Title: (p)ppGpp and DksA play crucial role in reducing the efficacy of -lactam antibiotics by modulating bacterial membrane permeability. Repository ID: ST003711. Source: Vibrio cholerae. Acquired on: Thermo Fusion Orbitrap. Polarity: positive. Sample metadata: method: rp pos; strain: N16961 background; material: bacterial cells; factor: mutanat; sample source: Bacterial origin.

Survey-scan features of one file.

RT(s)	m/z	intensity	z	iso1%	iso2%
492	164.105	2.1e4	-	-	-
492	205.084	1.4e4	-	-	-
492	199.131	1.1e4	-	-	-
492	244.227	1.1e4	-	-	-
492	542.808	7.9e3	-	-	-
492	307.113	5.9e3	-	-	-
492	137.060	4.5e3	-	-	-
492	237.147	4.3e3	-	-	-
494	273.167	2.4e4	-	-	-
494	183.102	1.3e4	-	-	-
494	545.317	9.9e3	-	-	-
494	185.081	7.2e3	-	-	-
494	159.102	6.6e3	-	-	-
494	195.102	5.4e3	-	-	-
495	229.051	2.3e4	-	-	-
495	180.159	2.0e4	-	-	-
495	567.299	1.5e4	-	-	-
495	564.821	1.4e4	-	-	-
495	273.073	1.4e4	-	-	-
495	207.069	1.2e4	-	-	-
495	275.089	5.6e3	-	-	-
495	252.189	5.5e3	-	-	-
495	161.981	4.1e3	-	-	-
497	247.085	2.2e4	-	-	-
497	593.366	2.1e4	-	-	-
497	586.834	1.7e4	-	-	-
497	567.330	1.3e4	-	-	-
497	589.312	1.2e4	-	-	-
497	187.097	5.6e3	-	-	-
497	197.190	5.3e3	-	-	-
497	227.164	4.6e3	-	-	-
499	223.094	2.9e4	-	-	-
499	169.122	2.4e4	-	-	-
499	141.091	1.5e4	-	-	-
499	589.343	1.5e4	-	-	-
499	133.101	1.4e4	-	-	-
499	189.089	9.8e3	-	-	-
499	253.216	9.3e3	-	-	-
499	169.086	8.2e3	-	-	-
499	335.110	6.0e3	-	-	-
